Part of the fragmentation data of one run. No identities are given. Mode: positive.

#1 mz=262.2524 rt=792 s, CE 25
262.2522 999
82.0656 13

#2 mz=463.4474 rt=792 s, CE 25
463.4471 999
407.3850 7

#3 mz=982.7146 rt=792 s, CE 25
982.7131 999
820.6654 7

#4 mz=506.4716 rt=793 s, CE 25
506.4703 999
488.4791 9
250.2515 7

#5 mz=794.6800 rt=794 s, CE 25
264.2678 999
184.0729 719
262.2523 564
263.2558 526
265.2717 479
735.5266 232
614.6161 196
146.9816 177
266.2751 155
632.6267 121
616.6304 109
252.2677 85
361.2734 81
86.0967 75

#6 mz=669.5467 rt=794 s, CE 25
651.6484 999
300.2896 196
283.2830 163
282.2787 158
633.6348 151
301.2925 133
264.2683 122

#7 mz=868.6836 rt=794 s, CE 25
184.0729 999
809.5801 308
146.9815 138
86.0968 92
663.6060 37
464.3407 29
685.5910 26
207.9978 25
124.9996 16

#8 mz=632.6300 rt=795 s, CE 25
264.2679 999
632.6312 504
263.2557 212
262.2524 189
282.2783 188
614.6166 140
265.2721 126
252.2678 97
266.2761 46
368.3874 41
280.2629 36
250.2528 36
281.2661 35
602.6201 29

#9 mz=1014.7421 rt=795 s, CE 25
1014.7401 999
852.7012 6

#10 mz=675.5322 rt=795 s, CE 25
675.5255 999
184.0728 23
95.0853 12
81.0700 10
83.0856 9
97.1012 7
109.1012 6
85.1012 6

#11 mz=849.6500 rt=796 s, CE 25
666.6144 999
790.6052 744
146.9815 147
86.0956 140
184.0729 48
626.6225 25
644.6307 18

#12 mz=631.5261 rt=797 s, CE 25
262.2523 999
263.2558 766
631.5250 756
264.2680 360
265.2715 307
613.6098 207
280.2629 162
281.2661 131
250.2522 93
251.2562 67
282.2787 56
283.2823 47
252.2684 36
601.6096 35

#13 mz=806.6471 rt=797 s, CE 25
806.6466 999
184.0729 181
185.0765 23
186.0772 19
146.9812 11
623.5003 11
86.0968 10
162.9554 8

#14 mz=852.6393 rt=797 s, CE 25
184.0729 999
793.5810 76
146.9815 75
669.5778 69
86.0968 66
185.0765 46
647.5955 23
124.9998 16
186.0773 12
104.1072 12
668.6213 11

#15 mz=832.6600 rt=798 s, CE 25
832.6615 999
184.0730 46
385.2726 25
448.3540 9
185.0767 8

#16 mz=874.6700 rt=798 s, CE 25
184.0730 999
815.5888 541
874.6628 450
146.9815 293
691.5960 189
86.0968 160
669.6212 64
575.5035 43
689.6364 35
577.5184 34
95.0856 33
81.0701 27
104.1069 26
124.9995 25

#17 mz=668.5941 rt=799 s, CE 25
668.5903 999
650.6451 53
282.2784 20
300.2892 18
384.3824 16
264.2678 13
311.2937 13
632.6291 8
318.3005 7
368.3874 6

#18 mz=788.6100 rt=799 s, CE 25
184.0729 999
185.0765 42
86.0968 30
124.9997 15

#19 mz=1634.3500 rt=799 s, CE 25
823.6631 999
764.5895 872
824.6660 848
765.5934 784
640.5986 736
184.0729 718
641.6020 514
86.0968 306
146.9814 179
104.1072 66
822.6353 61
185.0761 49
763.5563 40
801.6826 30

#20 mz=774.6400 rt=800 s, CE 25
184.0729 999
774.6395 59
633.5780 46
86.0968 34
124.9997 14

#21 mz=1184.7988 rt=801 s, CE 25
1184.7982 999
1022.7454 98

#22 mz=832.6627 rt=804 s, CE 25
832.6613 999
184.0729 153
385.2727 62
448.3536 23
185.0764 20
186.0777 6
350.3774 5

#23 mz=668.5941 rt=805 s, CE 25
668.5933 999
650.6481 7

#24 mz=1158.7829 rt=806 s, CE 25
1158.7811 999
996.7296 98

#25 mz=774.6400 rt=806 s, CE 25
184.0729 999
774.6340 65
86.0968 28
633.5797 24
185.0764 16
124.9997 13

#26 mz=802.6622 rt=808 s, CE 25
184.0729 999
802.6664 51
185.0765 36
86.0968 29
124.9999 15

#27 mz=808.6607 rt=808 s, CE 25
808.6619 999
184.0730 76
146.9815 21
625.5128 20
749.5076 13
86.0968 9
603.5359 6
264.2672 5

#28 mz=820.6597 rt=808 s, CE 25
820.6616 999
184.0730 269
264.2679 9
86.0967 9
521.4554 6

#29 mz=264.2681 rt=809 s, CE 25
264.2680 999
82.0654 11

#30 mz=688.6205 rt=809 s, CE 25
688.6198 999

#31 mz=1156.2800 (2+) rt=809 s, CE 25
1156.2784 999
264.2680 721
506.8516 380
632.6323 291
1075.2489 261
507.3527 220
423.0798 206
633.6362 182
265.2719 148
654.4228 140
279.0381 134
1075.7473 117
1074.7490 105
261.0278 105

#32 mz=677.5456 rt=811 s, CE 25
677.5477 999

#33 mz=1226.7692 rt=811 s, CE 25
1158.7826 999
1180.7649 81
996.7266 62
816.6633 24
1159.7604 21
838.6545 18
327.0540 15
1018.7065 13
267.0439 12
1023.7473 12

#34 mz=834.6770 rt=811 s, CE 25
834.6767 999
355.0692 194
357.0673 150
299.0611 130
356.0698 123
239.0945 105
184.0729 66
300.0617 64
301.0589 63
167.0551 47
359.0273 45
285.0090 42
361.0253 37
240.0948 34

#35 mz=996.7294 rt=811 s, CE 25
996.7290 999
813.6624 9
184.0730 9
146.9814 6
834.6817 6
365.1044 6

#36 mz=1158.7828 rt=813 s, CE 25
1158.7820 999
996.7296 93

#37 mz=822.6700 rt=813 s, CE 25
184.0729 999
822.6699 89
86.0968 34
763.5615 15
124.9997 15
146.9815 11

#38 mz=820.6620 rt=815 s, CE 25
820.6613 999
184.0731 32

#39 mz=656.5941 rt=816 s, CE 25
656.5938 999

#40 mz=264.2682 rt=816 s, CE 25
264.2680 999
82.0655 14

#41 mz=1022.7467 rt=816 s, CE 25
1022.7444 999
184.0732 16
860.6906 8

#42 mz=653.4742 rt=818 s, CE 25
653.4705 999
250.2522 22
590.5855 15
513.3171 11
236.2374 9
635.6478 8
591.5916 7
264.2679 6

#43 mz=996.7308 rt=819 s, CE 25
996.7286 999
834.6780 15

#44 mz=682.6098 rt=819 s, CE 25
682.6091 999
383.3148 7

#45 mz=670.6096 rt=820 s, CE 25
670.6056 999
652.6485 304
283.2819 57
282.2788 56
301.2922 54
634.6366 48
300.2890 36
264.2681 35
265.2750 28
284.2852 20
302.2959 19
319.3027 15
369.3904 13
318.3003 12

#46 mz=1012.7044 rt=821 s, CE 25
1012.7032 999
279.0384 33
184.0728 27
261.0274 22
654.4246 20
492.3731 7
321.0487 7

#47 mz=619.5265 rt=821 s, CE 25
619.5236 999
264.2680 568
265.2714 447
250.2525 133
282.2785 94
251.2558 93
283.2820 79
252.2682 61
601.6104 60
253.2717 42
268.2629 22
589.6125 18
355.3757 17
269.2667 16

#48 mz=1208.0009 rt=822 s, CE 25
653.4739 999
577.5153 285
654.4731 20

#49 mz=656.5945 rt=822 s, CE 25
656.5936 999

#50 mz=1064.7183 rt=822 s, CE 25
996.7297 999
1018.7096 82
285.0422 48
327.0529 45
997.7383 24
816.6694 18
838.6462 11

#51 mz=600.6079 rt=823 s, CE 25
264.2679 999
250.2524 246
600.6060 168
263.2560 46
262.2521 32
354.3734 16
278.2831 15
251.2564 11

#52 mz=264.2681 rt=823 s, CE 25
264.2679 999
82.0656 13

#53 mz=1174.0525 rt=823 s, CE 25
619.5259 999
577.5151 367
264.2680 67
1011.7508 65
204.0863 42
646.6451 24
186.0751 19
628.6394 13
620.5288 12
138.0542 12
1010.7436 10

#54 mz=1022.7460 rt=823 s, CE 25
1022.7455 999
184.0730 40
264.2679 16
265.2720 13
635.6433 8
634.6394 7
954.6436 7
860.6931 6
633.6357 5
959.7504 5

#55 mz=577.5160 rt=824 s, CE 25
577.5155 999
95.0856 14
83.0857 10
109.1010 8
81.0701 8
97.1013 8
85.1015 7

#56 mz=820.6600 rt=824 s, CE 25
820.6615 999
184.0730 118
185.0766 24
186.0771 11

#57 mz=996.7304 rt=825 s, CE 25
996.7292 999
834.6802 7

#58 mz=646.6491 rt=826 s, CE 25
441.2910 999
347.1765 425
591.3951 256
385.2287 152
147.1166 113
291.1139 108
264.2684 96
189.1635 90
403.2396 87
423.2068 31
479.2693 30
329.1659 29
535.3354 28
295.1819 24

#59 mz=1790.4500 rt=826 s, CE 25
184.0729 999
185.0766 58
815.6987 46
816.7018 41
86.0968 28
124.9998 14

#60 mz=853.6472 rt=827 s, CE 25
794.5809 999
184.0730 750
162.9554 619
853.6566 554
86.0968 325
670.5883 147
185.0765 87
104.1073 37
438.0597 32
418.2178 27
712.6282 23
206.0550 22
795.5840 18
416.3863 17

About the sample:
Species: Homo sapiens
MS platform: ABI Sciex 6600 TripleTOF
Material: Cultured cells
Strain: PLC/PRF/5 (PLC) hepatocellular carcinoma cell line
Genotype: wild type
This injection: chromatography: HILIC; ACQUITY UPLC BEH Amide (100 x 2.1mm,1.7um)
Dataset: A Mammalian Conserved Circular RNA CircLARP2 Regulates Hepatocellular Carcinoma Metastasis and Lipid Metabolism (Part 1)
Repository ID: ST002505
